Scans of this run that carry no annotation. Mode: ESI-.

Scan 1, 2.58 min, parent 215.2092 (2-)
mass/charge	122.8930	125.8725	126.8803	157.8625	166.9920	170.8705	182.8586	194.9871	219.1385
Abundance	4	100	7	29	4	4	4	10	4

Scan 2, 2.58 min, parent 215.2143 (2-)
mass/charge	125.8724	126.8804	153.1283	157.8626	166.9924	170.8708	182.8600	194.9875	217.7489	217.7748
Abundance	100	6	3	28	7	4	3	9	3	3

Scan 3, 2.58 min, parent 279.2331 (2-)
mass/charge	60.6106	70.6067	96.9591	107.7958	116.9951	128.9920	141.1363	142.5831	145.6842	149.2169	190.9913	192.9880	217.7369	217.7646	218.9872	231.0070	238.9928	258.9988	261.8914	270.0258	279.2333	301.6650
Abundance	2	1	9	1	2	2	1	2	2	2	2	2	5	5	3	2	7	7	2	1	100	2

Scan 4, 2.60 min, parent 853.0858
mass/charge	60.9076	215.1022	215.1289	853.0816
Abundance	26	100	82	61

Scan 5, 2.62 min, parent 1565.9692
mass/charge	219.1167	219.1417	220.4359	256.9019	301.7445	900.6634
Abundance	89	100	45	56	51	47

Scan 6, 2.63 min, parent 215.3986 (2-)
mass/charge	125.8724	126.8802	157.8624	166.9927	170.8700	194.9874
Abundance	100	7	27	5	4	5

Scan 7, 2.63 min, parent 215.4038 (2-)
mass/charge	122.8936	125.8725	126.8804	157.8625	166.9922	170.8704	194.9875	219.1255
Abundance	3	100	8	27	4	5	6	4

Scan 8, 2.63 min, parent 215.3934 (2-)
mass/charge	125.8724	126.8804	157.8625	166.9926	170.8703	194.9873
Abundance	100	7	26	3	5	6

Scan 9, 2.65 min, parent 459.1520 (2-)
mass/charge	160.8413	162.8391	219.1233	219.1490	245.0909	459.1530
Abundance	3	5	5	4	100	27

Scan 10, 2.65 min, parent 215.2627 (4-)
mass/charge	125.8725	157.8626	170.8704	182.8595	194.9873
Abundance	100	30	4	3	7

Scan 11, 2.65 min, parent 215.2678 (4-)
mass/charge	125.8724	157.8626	194.9880
Abundance	100	25	6

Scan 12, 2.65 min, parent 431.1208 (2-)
mass/charge	57.0082	60.7315	63.2947	143.0496	160.8413	162.8384	171.0557	173.0579	199.0374	215.9946	231.0105	231.0751	390.9919	411.0059	431.1211
Abundance	3	6	3	6	3	5	7	45	64	27	4	100	8	13	19

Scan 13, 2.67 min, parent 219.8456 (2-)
mass/charge	129.8665	160.8416	161.8567	184.8760	201.8347	201.8798	202.8870	219.8455
Abundance	2	3	1	1	1	1	2	100

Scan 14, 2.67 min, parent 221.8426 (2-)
mass/charge	154.9919	162.8386	176.8374	184.8762	186.8728	202.8871	203.8318	204.8834	215.6134	215.6395	221.8425
Abundance	1	4	1	1	1	1	2	1	2	1	100

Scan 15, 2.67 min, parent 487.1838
mass/charge	73.0397	85.0399	160.8428	173.0587	259.1068	301.1158	367.9971	426.9897	487.1833
Abundance	76	8	4	9	100	3	3	4	61

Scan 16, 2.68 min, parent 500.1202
mass/charge	125.8724	126.8802	141.8673	155.8834	157.8627	159.8785	160.8419	168.8912	214.0480	301.7048	303.2338	427.0907	480.0012
Abundance	57	26	13	6	15	4	4	8	3	4	22	100	4

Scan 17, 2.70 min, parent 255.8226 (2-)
mass/charge	219.8455
Abundance	100

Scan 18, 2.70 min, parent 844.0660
mass/charge	114.8450	198.8408	219.0260	219.0513
Abundance	24	31	100	63

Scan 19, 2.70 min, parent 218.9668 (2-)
mass/charge	60.9180	127.8695	128.8701	129.8662	154.9926	160.8416	160.8564	161.8571	166.8663	170.9870	174.9894	175.0369	178.9924	184.8764	190.9917	198.9807	199.0002	201.8347	201.8793	202.8866
Abundance	27	22	13	52	12	69	12	12	11	28	100	19	39	20	24	45	47	61	26	22

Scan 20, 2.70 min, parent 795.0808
mass/charge	60.9156	180.9418	629.6577	661.8112	702.1784	795.0727
Abundance	88	31	38	41	49	100

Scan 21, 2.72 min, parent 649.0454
mass/charge	60.9206	60.9234	74.0087	213.0153	215.0740	215.1002	347.0125	367.0184	387.0236	435.0227	580.0439	629.0411	649.0468
Abundance	3	2	1	3	16	7	3	3	2	20	3	4	100

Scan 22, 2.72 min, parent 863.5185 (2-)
mass/charge	213.0128	301.6587	367.0122	435.0186	649.0405	650.0533	702.8441
Abundance	30	82	30	100	28	29	53

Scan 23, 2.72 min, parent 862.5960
mass/charge	85.9088	124.9878	213.0155	234.1489	435.0254	832.2377
Abundance	42	56	100	49	74	45

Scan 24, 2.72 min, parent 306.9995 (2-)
mass/charge	60.6331	62.5539	96.6153	96.9592	113.2182	119.3916	123.4410	138.1732	150.5304	165.1260	214.9270	217.3044	217.3315	217.7759	259.0014	266.9893	278.9879	286.9920	307.0002
Abundance	5	2	2	36	2	2	2	2	2	2	2	8	7	2	3	8	4	31	100

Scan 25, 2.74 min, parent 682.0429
mass/charge	75.8926	97.0572	143.0106	213.0146	301.6980	402.9438	426.1055	453.0335	650.0541	682.0425
Abundance	3	4	17	38	4	3	3	100	9	48

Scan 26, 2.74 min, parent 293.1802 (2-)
mass/charge	60.9171	96.9592	252.9902	272.9970	293.1798
Abundance	3	48	3	2	100

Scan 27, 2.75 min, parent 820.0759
mass/charge	63.0541	185.0140	218.1387	218.1650	288.6992	321.3442	341.9050	533.3078	820.0734
Abundance	12	17	31	47	16	17	15	16	100

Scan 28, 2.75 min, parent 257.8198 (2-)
mass/charge	216.9161	219.8454	221.8424	257.8197
Abundance	3	48	100	3

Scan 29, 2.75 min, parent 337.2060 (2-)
mass/charge	60.6550	60.6581	85.6326	96.9591	122.9748	148.9513	216.9142	230.5335	268.9833	276.9893	279.6630	296.9911	316.9866	337.2062
Abundance	1	2	1	28	1	2	8	1	2	1	1	2	4	100

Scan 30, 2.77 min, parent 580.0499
mass/charge	198.2450	215.7509	215.7767	281.7776	367.0359	412.3752	491.0445	534.4465	539.8038	559.0339	560.0401	580.0500
Abundance	1	7	2	1	9	1	1	1	1	2	2	100

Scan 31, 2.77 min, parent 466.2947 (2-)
mass/charge	60.5643	78.9580	125.8721	146.9385	168.0423	219.1403	224.0694	241.2175	466.2919
Abundance	5	5	3	4	3	11	10	100	7

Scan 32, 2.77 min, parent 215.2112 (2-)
mass/charge	122.8931	125.8724	126.8803	157.8626	166.9929	170.8703	182.8594	194.9870	219.1466
Abundance	3	100	8	27	5	3	5	8	4

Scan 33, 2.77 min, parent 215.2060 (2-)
mass/charge	122.8934	125.8724	126.8802	157.8626	159.0423	166.9920	170.8709	182.8599	194.9873
Abundance	3	100	8	29	3	6	4	4	8

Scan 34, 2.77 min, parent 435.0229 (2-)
mass/charge	60.7356	215.9641	301.6563	327.0068	347.0105	374.9901	395.0047	415.0186	435.0233
Abundance	1	5	1	2	2	1	1	2	100

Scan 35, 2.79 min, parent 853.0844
mass/charge	105.9662	121.8344	219.0244	219.0506	275.2399	294.3308	301.7101	463.5489	853.0825
Abundance	20	21	83	46	23	22	31	22	100

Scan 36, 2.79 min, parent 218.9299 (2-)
mass/charge	127.8693	128.8699	129.8664	132.9906	154.9919	160.8418	161.8566	166.8651	170.9868	174.9895	175.0368	178.9921	181.8970	184.8759	190.9916	198.9812	198.9993	201.8349	201.8794	202.8869
Abundance	19	19	60	19	12	66	13	11	26	100	21	30	11	14	23	37	44	53	19	22

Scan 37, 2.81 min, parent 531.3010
mass/charge	56.0803	60.9213	60.9245	96.9593	104.0311	160.8411	215.0534	215.0786	305.2512	306.2524	351.9409	473.2835	531.3008
Abundance	2	4	2	6	2	2	3	28	2	6	2	3	100

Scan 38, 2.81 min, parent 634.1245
mass/charge	54.0397	154.1637	160.8414	219.1258	311.2521	473.2793	634.1249
Abundance	8	8	89	32	7	33	100

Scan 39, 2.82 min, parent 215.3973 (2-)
mass/charge	125.8724	126.8801	157.8626	166.9920	170.8703	194.9874
Abundance	100	7	28	4	5	7

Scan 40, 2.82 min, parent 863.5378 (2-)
mass/charge	127.2227	215.6816	215.7080	347.0034	407.0293	435.0195	475.0414	514.3896	650.0599	672.3678	1484.0682
Abundance	15	100	65	15	20	57	15	17	18	16	16

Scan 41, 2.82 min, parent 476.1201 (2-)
mass/charge	60.7728	78.9582	125.8725	126.8803	141.8674	155.8834	157.8627	159.8786	160.8408	168.8910	196.0383	215.6832	279.2331	301.6610	403.0905	476.1166
Abundance	4	5	54	28	14	7	9	3	3	8	9	27	95	5	100	3

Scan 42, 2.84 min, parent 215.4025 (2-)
mass/charge	125.8725	126.8802	157.8625	166.9927	170.8702	182.8598	194.9876
Abundance	100	8	29	4	4	5	7

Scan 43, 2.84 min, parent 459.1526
mass/charge	160.8418	162.8392	216.0040	245.0909	459.1529
Abundance	4	4	16	100	32

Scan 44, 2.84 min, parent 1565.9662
mass/charge	209.8735	215.4054	215.4314	290.6051	1305.9370
Abundance	8	22	100	9	10

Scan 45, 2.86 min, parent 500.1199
mass/charge	125.8725	126.8802	141.8678	155.8830	157.8628	159.8783	160.8419	168.8908	219.0066	427.0909
Abundance	71	33	13	8	16	5	10	7	5	100

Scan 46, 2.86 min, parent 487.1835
mass/charge	60.9183	73.0397	85.0399	173.0578	180.9360	259.1067	266.2029	301.1193	487.1836
Abundance	4	81	7	12	4	100	3	3	64

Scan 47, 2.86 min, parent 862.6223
mass/charge	60.9172	60.9203	213.0141	260.7616	277.7072	335.7093	399.4860
Abundance	78	67	100	42	38	37	35

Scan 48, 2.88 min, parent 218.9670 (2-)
mass/charge	60.9164	60.9198	127.8697	128.8697	129.8665	132.9900	157.8847	159.8927	160.8412	161.8571	170.9870	174.1168	174.9898	175.0374	178.9923	190.9924	198.9815	198.9995	201.8355	201.8799	202.8882
Abundance	12	23	20	18	43	16	10	11	59	10	29	10	100	25	34	26	32	51	29	15	14

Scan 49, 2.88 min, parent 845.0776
mass/charge	60.9011	60.9042	69.9725	186.0630	215.1201	215.1466	301.7034	845.0715
Abundance	12	18	9	9	100	47	21	27

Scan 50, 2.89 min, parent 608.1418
mass/charge	71.0130	125.8724	126.8799	155.8832	157.8626	196.8857	209.8949	210.9386
Abundance	4	100	6	11	24	17	14	21

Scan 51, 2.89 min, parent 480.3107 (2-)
mass/charge	60.5687	127.8695	129.8665	130.8745	219.0301	255.2334	407.0868
Abundance	3	3	11	6	10	100	21

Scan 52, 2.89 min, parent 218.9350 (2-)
mass/charge	60.5658	127.8697	128.8701	129.8664	132.9900	154.9913	160.8416	160.8559	161.8566	170.9872	174.9895	175.0370	178.9927	184.8776	190.9906	198.9815	198.9993	201.8348	201.8790	202.8875
Abundance	16	15	10	43	15	14	53	10	9	28	100	23	37	18	12	36	59	54	19	17

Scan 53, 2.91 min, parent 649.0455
mass/charge	60.9207	60.9236	160.8378	186.2321	213.0146	215.0843	272.1194	301.7044	347.0108	367.0185	387.0259	435.0235	501.0172	580.0456	629.0422	639.2700	649.0458
Abundance	2	2	1	1	3	22	1	3	3	3	1	19	2	1	3	1	100

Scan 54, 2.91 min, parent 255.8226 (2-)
mass/charge	215.3670	219.8455
Abundance	5	100

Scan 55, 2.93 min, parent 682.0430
mass/charge	60.9172	60.9202	143.0112	172.1718	213.0146	229.0096	312.2645	314.2933	453.0345	650.0529	682.0439
Abundance	8	8	18	4	37	6	4	5	100	9	59

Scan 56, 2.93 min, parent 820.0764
mass/charge	61.9872	218.1512	266.1562	526.5054	820.0701
Abundance	16	100	16	16	94

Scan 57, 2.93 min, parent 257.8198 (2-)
mass/charge	219.8454	221.8425	257.8196
Abundance	49	100	3

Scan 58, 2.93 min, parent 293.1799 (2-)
mass/charge	60.8294	96.9592	164.8352	215.3634	215.3899	252.9898	272.9968	293.1798
Abundance	2	48	2	4	7	3	4	100

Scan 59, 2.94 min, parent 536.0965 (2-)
mass/charge	60.8252	60.8283	64.6704	71.8906	104.3352	115.6166	125.1949	125.8725	126.8803	141.8671	157.8631	168.8909	215.3607	215.3863	302.1777	329.7899	347.8795	427.0909
Abundance	11	13	9	9	8	8	8	41	21	10	14	9	87	25	7	10	9	100

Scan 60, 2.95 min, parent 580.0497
mass/charge	137.0661	146.8477	215.9807	367.0354	471.0293	491.0482	559.0389	560.0418	580.0502
Abundance	1	1	9	10	1	1	2	2	100

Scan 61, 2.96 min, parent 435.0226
mass/charge	103.9210	155.9521	219.1379	233.0088	327.0057	347.0112	367.0187	395.0061	415.0215	435.0233
Abundance	1	1	3	1	2	2	1	1	1	100

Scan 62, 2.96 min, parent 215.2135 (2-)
mass/charge	122.8935	125.8724	126.8805	157.8625	166.9925	170.8700	182.8591	194.9874	219.1404
Abundance	3	100	7	26	6	5	3	9	4

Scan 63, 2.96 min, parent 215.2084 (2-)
mass/charge	122.8935	125.8724	126.8801	157.8623	166.9928	170.8705	182.8592	194.9870
Abundance	3	100	6	26	7	4	3	9

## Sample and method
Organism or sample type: Danio rerio
Mass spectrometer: Thermo Q Exactive HF-X Orbitrap
Genotype: wild type
Material: muscle
Time: 4 weeks
Method: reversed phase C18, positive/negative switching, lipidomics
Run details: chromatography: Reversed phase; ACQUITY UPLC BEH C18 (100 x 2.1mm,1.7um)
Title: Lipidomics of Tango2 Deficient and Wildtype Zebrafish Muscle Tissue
